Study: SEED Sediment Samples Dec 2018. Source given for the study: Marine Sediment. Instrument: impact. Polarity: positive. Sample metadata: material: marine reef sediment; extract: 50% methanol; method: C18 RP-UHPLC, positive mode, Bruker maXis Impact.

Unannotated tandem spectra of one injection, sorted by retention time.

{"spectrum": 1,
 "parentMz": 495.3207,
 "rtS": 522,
 "data": [[495.3192,999],[311.2948,32],[226.9476,14],[184.8911,18],[158.9624,30],[90.9768,21],[89.0655,10]]}

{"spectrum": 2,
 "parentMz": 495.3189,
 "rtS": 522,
 "data": [[495.3187,999],[311.2969,18],[226.9501,59],[184.8864,31],[158.9633,61],[90.9752,35]]}

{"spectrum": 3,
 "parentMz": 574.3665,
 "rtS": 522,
 "data": [[574.3656,999],[571.5986,5],[539.3324,6],[338.3130,5],[337.3086,25],[184.8874,10],[90.9776,5]]}

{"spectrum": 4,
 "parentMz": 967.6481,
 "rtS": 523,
 "data": [[967.6505,999],[965.6309,31],[911.2308,12],[488.8892,17],[446.9000,17],[420.9021,19],[352.9089,15],[336.9244,21],[226.9496,79],[200.9455,20],[158.9605,13],[90.9760,19]]}

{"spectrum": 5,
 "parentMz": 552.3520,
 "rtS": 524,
 "data": [[552.3518,999],[550.6227,39],[506.5367,6],[337.3071,28],[226.9487,11],[216.9236,8],[184.8888,8],[158.9650,7]]}

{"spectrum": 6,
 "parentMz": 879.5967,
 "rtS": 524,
 "data": [[879.5962,999],[877.5838,12],[226.9481,6]]}

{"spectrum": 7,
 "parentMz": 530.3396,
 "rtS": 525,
 "data": [[530.3387,999],[338.3087,5],[337.3077,24],[200.9499,27],[190.9234,12]]}

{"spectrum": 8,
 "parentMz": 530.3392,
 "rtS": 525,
 "data": [[530.3384,999],[338.3126,10],[337.3078,20],[200.9508,64],[190.9210,10],[184.8860,11],[158.9622,16],[90.9762,18]]}

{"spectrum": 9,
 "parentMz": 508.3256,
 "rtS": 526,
 "data": [[508.3256,999],[337.3066,12],[287.0598,8],[283.2611,11],[184.8887,16],[128.9523,9]]}

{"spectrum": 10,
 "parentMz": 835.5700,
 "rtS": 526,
 "data": [[835.5703,999],[833.5519,43],[362.9214,6],[226.9483,12]]}

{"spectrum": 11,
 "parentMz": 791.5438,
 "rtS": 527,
 "data": [[791.5435,999],[789.5299,73],[226.9500,6]]}

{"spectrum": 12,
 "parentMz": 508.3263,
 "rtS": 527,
 "data": [[508.3257,999],[507.3578,67]]}

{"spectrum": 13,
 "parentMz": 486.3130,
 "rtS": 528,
 "data": [[486.3112,999],[484.4680,68],[283.2615,73],[228.2284,121],[216.9192,149],[158.9602,87],[90.9746,88],[80.9480,98]]}

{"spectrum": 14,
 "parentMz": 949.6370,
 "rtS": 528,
 "data": [[949.6371,999],[947.6103,5],[472.9013,10],[337.3112,6],[336.9212,9],[226.9480,16],[200.9505,10]]}

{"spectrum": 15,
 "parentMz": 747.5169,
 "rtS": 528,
 "data": [[747.5178,999],[336.9265,5],[200.9512,12]]}

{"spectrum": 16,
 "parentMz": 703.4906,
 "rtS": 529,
 "data": [[703.4915,999],[226.9491,14]]}

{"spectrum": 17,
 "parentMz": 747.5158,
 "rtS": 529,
 "data": [[747.5165,999],[745.4999,49],[725.1200,8],[724.7731,6],[404.9112,9],[342.8637,6],[336.9214,20],[307.2602,10],[226.9507,16],[216.9209,8],[200.9493,44]]}

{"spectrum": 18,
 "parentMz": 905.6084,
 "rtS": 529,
 "data": [[905.6095,999],[882.2187,6],[881.8633,6],[837.8467,6],[430.9098,11],[226.9478,28],[200.9526,10],[158.9618,19]]}

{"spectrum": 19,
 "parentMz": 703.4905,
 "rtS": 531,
 "data": [[703.4891,999],[701.4759,18],[701.3936,13],[700.4266,21],[681.4247,15],[680.7520,11],[362.9236,29],[308.2710,10],[307.2623,11],[252.8775,10],[226.9496,111],[206.8918,12],[200.9511,10],[158.9618,52]]}

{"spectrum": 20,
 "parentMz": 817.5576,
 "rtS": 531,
 "data": [[817.5580,999],[815.5369,5],[226.9492,9]]}

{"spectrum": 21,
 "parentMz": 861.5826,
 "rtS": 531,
 "data": [[861.5842,999],[859.5491,28],[838.5161,32],[838.1835,76],[837.8396,55],[837.5015,50],[796.5132,29],[524.8158,35],[326.8914,24],[320.8591,29],[226.9480,88],[200.9503,82],[90.9754,32]]}

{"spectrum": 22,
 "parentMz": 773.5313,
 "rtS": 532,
 "data": [[773.5308,999],[226.9498,8]]}

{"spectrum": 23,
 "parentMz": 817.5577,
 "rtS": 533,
 "data": [[817.5565,999],[815.5516,24],[815.4986,17],[814.5072,15],[794.4722,17],[794.1482,18],[793.8157,45],[793.4828,70],[769.1316,26],[752.9865,16],[410.8609,15],[362.9188,15],[329.2418,31],[226.9508,19],[158.9593,26]]}

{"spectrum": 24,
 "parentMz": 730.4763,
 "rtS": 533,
 "data": [[730.5089,382],[729.5046,999],[729.3792,6]]}

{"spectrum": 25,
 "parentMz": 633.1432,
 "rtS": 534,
 "data": [[633.1431,999],[631.4655,41],[630.4014,92],[612.0454,75],[429.3205,44],[362.8441,44],[294.8576,86],[232.9092,42],[226.9483,187],[158.9650,149],[90.9748,110]]}

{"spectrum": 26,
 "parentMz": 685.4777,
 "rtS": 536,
 "data": [[685.4783,999],[683.4498,44],[666.0605,22],[620.9045,22],[620.4053,28],[307.2682,16],[226.9480,30],[218.9146,17],[216.9218,52],[208.8841,17],[206.8913,17],[200.9529,27]]}

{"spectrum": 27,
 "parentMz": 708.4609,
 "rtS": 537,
 "data": [[708.4606,999],[706.9416,15],[685.4277,16],[642.9321,17],[310.9239,20],[226.9471,37],[200.9510,38]]}

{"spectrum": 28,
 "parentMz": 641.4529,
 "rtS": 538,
 "data": [[641.4483,999],[639.8940,296],[639.3838,135],[638.5948,134],[626.8735,226],[626.6564,159],[626.6201,156],[626.3771,149],[312.3003,177],[311.2893,445],[283.2572,179],[227.1947,154],[200.9473,425]]}

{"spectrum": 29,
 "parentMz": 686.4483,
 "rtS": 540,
 "data": [[686.4482,999],[684.9368,58],[684.7416,27],[684.4257,35],[683.4166,45],[666.4072,48],[654.4116,25],[353.2773,23],[226.9483,61],[218.9125,41],[216.9186,47],[200.9476,28],[158.9651,33]]}

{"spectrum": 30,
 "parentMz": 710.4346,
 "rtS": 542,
 "data": [[710.4340,999],[708.4554,397],[707.9626,24],[707.4430,110],[676.4305,59],[666.3967,28],[629.4064,25],[611.0137,107],[610.6861,75],[541.3702,25],[310.9256,27],[307.2559,40],[232.9080,41],[226.9471,45],[200.9482,126],[158.9629,36]]}
